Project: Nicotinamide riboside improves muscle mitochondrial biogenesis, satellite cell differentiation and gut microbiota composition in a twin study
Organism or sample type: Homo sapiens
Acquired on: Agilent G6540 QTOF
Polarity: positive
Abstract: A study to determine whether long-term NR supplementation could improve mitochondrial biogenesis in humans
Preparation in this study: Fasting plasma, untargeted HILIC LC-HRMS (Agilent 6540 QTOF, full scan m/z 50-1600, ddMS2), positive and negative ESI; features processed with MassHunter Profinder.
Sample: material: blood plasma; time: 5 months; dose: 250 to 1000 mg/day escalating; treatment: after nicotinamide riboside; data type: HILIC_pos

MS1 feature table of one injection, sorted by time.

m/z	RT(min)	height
371.165	1.64	8.4e2
279.133	1.64	8.0e2
59.072	1.64	5.4e2
257.149	1.65	1.9e3
454.329	1.65	1.3e3
58.065	1.65	5.6e2
566.569	1.65	5.0e2
239.151	1.66	7.8e2
251.187	1.66	4.7e2
385.352	1.67	5.5e2
289.292	1.67	4.1e2
488.311	1.68	7.0e2
312.156	1.68	6.5e2
214.182	1.68	5.4e2
266.105	1.68	5.2e2
136.049	1.68	4.7e2
584.262	1.68	4.4e2
428.384	1.68	4.3e2
557.442	1.68	4.3e2
213.148	1.68	4.2e2
244.264	1.68	3.8e2
322.285	1.69	7.0e2
777.698	1.69	6.4e2
237.232	1.69	5.6e2
119.088	1.69	5.4e2
538.538	1.69	4.8e2
334.304	1.69	4.4e2
195.185	1.69	4.1e2
266.224	1.70	5.7e2
372.275	1.70	5.3e2
484.405	1.70	4.4e2
565.566	1.71	6.0e2
585.263	1.71	4.0e2
464.313	1.72	1.8e3
223.217	1.72	5.8e2
452.315	1.72	5.5e2
163.042	1.72	5.0e2
173.080	1.72	4.7e2
334.137	1.72	4.3e2
675.677	1.72	4.2e2
133.076	1.72	4.0e2
385.272	1.72	3.9e2
131.162	1.72	3.8e2
141.102	1.72	3.8e2
496.420	1.73	2.1e3
245.150	1.73	1.9e3
440.278	1.73	1.6e3
548.275	1.73	1.1e3
428.337	1.73	1.1e3
485.358	1.73	1.0e3
154.073	1.73	7.9e2
111.055	1.73	7.2e2
257.222	1.73	6.5e2
267.132	1.73	6.1e2
378.322	1.73	5.7e2
234.043	1.73	5.3e2
364.307	1.73	4.7e2
206.191	1.73	4.0e2
234.222	1.74	6.1e2
396.360	1.74	4.5e2
285.298	1.75	9.1e2
132.066	1.75	6.9e2
702.536	1.75	5.9e2
262.253	1.75	5.2e2
585.476	1.75	4.8e2
111.091	1.75	4.5e2
359.128	1.75	4.1e2
226.182	1.76	8.2e2
497.425	1.76	7.1e2
90.935	1.76	6.7e2
242.223	1.76	6.2e2
221.092	1.77	1.5e3
276.196	1.77	1.2e3
524.274	1.77	1.1e3
265.082	1.77	7.4e2
184.072	1.77	4.1e2
339.345	1.78	1.6e3
316.322	1.78	6.8e2
409.371	1.78	6.5e2
175.086	1.78	4.9e2
272.233	1.78	4.8e2
101.108	1.79	8.0e2
424.164	1.79	4.6e2
460.279	1.80	8.3e2
534.310	1.80	6.9e2
708.503	1.80	6.0e2
195.184	1.80	5.9e2
236.938	1.80	4.0e2
302.196	1.81	1.3e3
109.076	1.81	7.5e2
142.098	1.81	4.5e2
501.279	1.81	4.3e2
229.198	1.82	7.7e2
472.374	1.82	5.2e2
155.117	1.82	4.6e2
601.474	1.82	4.5e2
541.445	1.82	4.2e2
279.168	1.83	6.3e2
266.222	1.83	6.2e2
688.521	1.83	5.3e2
428.382	1.83	4.9e2
156.112	1.83	4.3e2
195.149	1.84	5.6e2
378.323	1.84	5.6e2
210.161	1.84	5.3e2
147.982	1.84	3.9e2
145.133	1.85	5.8e2
386.122	1.85	5.0e2
200.166	1.85	4.9e2
180.088	1.86	9.0e2
500.276	1.87	1.8e3
439.382	1.87	1.5e3
239.149	1.87	1.1e3
227.156	1.87	8.4e2
168.123	1.87	8.0e2
213.196	1.87	4.6e2
565.562	1.87	4.5e2
153.139	1.87	4.1e2
260.069	1.88	8.2e2
251.156	1.88	5.0e2
334.304	1.88	3.9e2
300.201	1.88	3.7e2
311.314	1.89	1.2e3
139.050	1.89	8.5e2
538.350	1.89	8.1e2
265.114	1.89	6.5e2
809.587	1.89	4.4e2
372.277	1.89	4.3e2
562.343	1.89	4.1e2
181.073	1.90	2.0e3
143.154	1.90	1.9e3
100.050	1.90	9.8e2
199.128	1.90	9.2e2
485.356	1.90	5.9e2
287.171	1.90	5.2e2
213.144	1.90	4.8e2
453.398	1.91	8.6e2
157.169	1.91	6.0e2
243.205	1.91	5.6e2
157.072	1.91	4.7e2
126.110	1.91	4.6e2
626.302	1.92	2.0e3
476.275	1.92	1.3e3
542.424	1.92	3.8e2
834.603	1.92	3.8e2
378.324	1.93	6.6e2
498.407	1.93	4.2e2
178.160	1.93	4.0e2
384.347	1.95	1.3e3
122.054	1.95	8.9e2
181.134	1.95	6.5e2
530.322	1.95	6.3e2
266.223	1.95	6.1e2
133.078	1.95	5.5e2
172.097	1.95	4.8e2
62.929	1.95	3.9e2
111.091	1.95	3.8e2
192.106	1.96	1.7e3
508.339	1.96	8.5e2
536.336	1.96	5.0e2
551.208	1.96	5.0e2
422.345	1.96	4.2e2
313.329	1.96	3.8e2
112.039	1.97	1.1e3
313.154	1.97	1.0e3
333.299	1.97	8.1e2
196.144	1.97	5.4e2
340.357	1.97	4.1e2
629.501	1.97	3.7e2
1051.579	1.98	1.9e3
564.248	1.98	1.6e3
310.165	1.98	8.1e2
206.117	1.98	7.9e2
1073.559	1.98	6.5e2
385.348	1.98	3.9e2
301.120	1.98	3.7e2
364.143	1.99	6.2e2
615.182	1.99	5.4e2
153.138	1.99	5.1e2
519.322	1.99	5.0e2
546.350	1.99	4.4e2
625.211	1.99	4.4e2
283.173	1.99	4.0e2
1027.577	2.00	1.5e3
337.142	2.00	8.5e2
570.257	2.00	7.2e2
162.128	2.00	5.8e2
289.293	2.00	5.7e2
428.384	2.00	5.7e2
708.499	2.00	4.8e2
659.511	2.00	4.1e2
810.594	2.00	3.9e2
546.256	2.01	7.7e2
409.370	2.01	7.7e2
59.060	2.01	5.6e2
688.519	2.01	5.3e2
672.529	2.01	4.1e2
716.552	2.01	4.0e2
352.165	2.02	2.1e3
1003.577	2.02	9.3e2
142.097	2.02	6.6e2
538.539	2.02	4.7e2
243.135	2.03	1.8e3
540.249	2.03	9.0e2
287.171	2.03	7.7e2
601.265	2.03	6.6e2
358.093	2.03	6.6e2
541.450	2.03	5.9e2
1025.555	2.03	5.1e2
256.175	2.03	5.0e2
396.355	2.03	4.0e2
212.173	2.03	3.9e2
1007.605	2.03	3.9e2
506.321	2.04	5.6e2
193.142	2.04	5.0e2
170.128	2.04	5.0e2
672.294	2.04	4.9e2
534.317	2.05	1.9e3
428.337	2.05	9.7e2
983.604	2.05	4.9e2
542.259	2.05	4.5e2
312.326	2.06	1.0e3
679.513	2.06	5.9e2
520.282	2.06	4.6e2
334.137	2.06	4.4e2
538.534	2.06	3.9e2
336.316	2.07	9.8e2
259.104	2.07	9.8e2
180.102	2.07	6.3e2
202.180	2.07	5.5e2
212.143	2.08	1.4e3
282.279	2.08	8.5e2
981.593	2.08	7.8e2
203.064	2.08	7.6e2
440.382	2.08	5.8e2
386.126	2.08	4.5e2
522.260	2.09	1.9e3
248.092	2.09	8.7e2
301.141	2.09	8.3e2
112.050	2.09	7.9e2
325.200	2.09	4.9e2
410.345	2.09	4.3e2
551.210	2.10	1.6e3
710.204	2.10	5.5e2
310.169	2.11	1.4e3
518.265	2.11	7.0e2
257.222	2.11	6.9e2
248.096	2.11	6.7e2
382.378	2.11	5.9e2
195.149	2.11	5.6e2
224.129	2.11	4.1e2
262.253	2.12	9.5e2
227.154	2.12	8.0e2
391.339	2.12	5.7e2
162.126	2.12	4.9e2
148.043	2.12	4.7e2
959.612	2.12	3.9e2
126.066	2.13	1.0e3
468.311	2.13	8.4e2
656.313	2.13	6.3e2
644.498	2.13	5.2e2
237.231	2.13	4.7e2
119.088	2.13	4.2e2
150.127	2.13	4.1e2
251.153	2.13	3.8e2
274.166	2.14	7.6e2
272.234	2.14	7.2e2
290.284	2.14	4.8e2
156.113	2.14	4.7e2
223.217	2.14	3.9e2
312.157	2.15	6.0e2
422.348	2.15	4.7e2
665.459	2.15	4.3e2
453.343	2.15	4.2e2
999.543	2.15	3.8e2
955.576	2.16	1.3e3
516.250	2.16	9.4e2
977.560	2.16	8.6e2
357.687	2.16	8.1e2
141.101	2.16	6.7e2
337.275	2.16	6.1e2
672.526	2.16	5.0e2
229.198	2.16	4.9e2
614.484	2.17	1.7e3
143.118	2.17	1.1e3
333.142	2.17	7.1e2
498.344	2.17	6.2e2
567.178	2.17	4.7e2
227.174	2.18	1.7e3
697.338	2.18	1.5e3
153.102	2.18	5.1e2
309.298	2.18	5.1e2
319.284	2.18	4.5e2
124.039	2.18	4.5e2
325.202	2.18	4.3e2
144.103	2.18	3.9e2
931.581	2.19	5.9e2
784.583	2.19	5.8e2
210.160	2.19	5.5e2
272.230	2.19	4.9e2
245.187	2.20	2.0e3
492.246	2.20	8.2e2
246.189	2.20	6.6e2
213.197	2.20	6.1e2
300.201	2.20	5.8e2
334.137	2.20	5.6e2
929.561	2.20	4.5e2
518.322	2.20	4.5e2
279.158	2.20	4.4e2
318.181	2.21	8.6e2
239.151	2.21	6.9e2
243.137	2.21	5.7e2
243.209	2.21	4.8e2
117.102	2.21	4.6e2
251.183	2.21	4.4e2
543.179	2.21	3.8e2
907.582	2.22	5.2e2
498.399	2.22	3.8e2
497.420	2.23	5.2e2
406.202	2.23	4.0e2
244.263	2.23	3.8e2
377.326	2.24	1.2e3
498.259	2.24	1.1e3
271.092	2.25	1.2e3
226.178	2.25	7.1e2
316.320	2.25	6.0e2
145.077	2.25	4.7e2
365.344	2.25	4.6e2
452.276	2.26	1.3e3
474.260	2.26	5.9e2
174.126	2.26	4.0e2
290.282	2.26	3.9e2
242.220	2.27	6.6e2
658.357	2.27	4.3e2
115.086	2.27	3.9e2
680.345	2.28	6.9e2
391.284	2.28	6.8e2
234.222	2.28	5.8e2
299.139	2.29	9.2e2
266.223	2.29	6.3e2
363.312	2.29	6.1e2
296.151	2.30	7.4e2
302.198	2.30	5.0e2
213.142	2.30	4.3e2
466.297	2.32	5.8e2
391.343	2.32	5.7e2
659.514	2.32	4.9e2
385.349	2.32	4.9e2
378.324	2.33	7.5e2
322.288	2.33	5.8e2
710.200	2.33	4.1e2
528.432	2.33	4.0e2
272.234	2.34	5.6e2
472.374	2.34	5.2e2
172.133	2.34	3.8e2
363.307	2.35	7.0e2
283.175	2.35	4.6e2
213.196	2.36	5.9e2
195.148	2.36	5.4e2
250.143	2.36	4.4e2
162.127	2.37	6.5e2
565.566	2.38	7.5e2
312.155	2.38	6.1e2
158.964	2.38	5.5e2
289.292	2.38	4.4e2
369.347	2.38	3.8e2
644.492	2.39	7.0e2
521.273	2.39	6.3e2
440.382	2.39	5.0e2
484.305	2.39	4.3e2
148.113	2.39	4.1e2
109.076	2.40	6.8e2
317.148	2.40	5.2e2
542.427	2.40	4.4e2
174.125	2.40	4.3e2
119.089	2.41	5.9e2
675.675	2.41	4.2e2
62.929	2.41	3.8e2
111.091	2.42	4.4e2
157.169	2.42	4.4e2
200.163	2.42	4.1e2
537.535	2.43	1.1e3
114.054	2.43	8.6e2
226.181	2.43	7.7e2
352.319	2.43	5.0e2
80.948	2.43	3.7e2
513.419	2.44	8.3e2
157.133	2.44	6.0e2
59.059	2.44	3.9e2
544.344	2.44	3.8e2
150.127	2.45	6.1e2
388.255	2.45	5.3e2
158.065	2.45	4.5e2
450.318	2.45	4.1e2
227.175	2.46	1.3e3
523.288	2.46	1.1e3
469.392	2.46	7.7e2
658.509	2.47	1.2e3
326.147	2.47	7.0e2
146.116	2.47	6.6e2
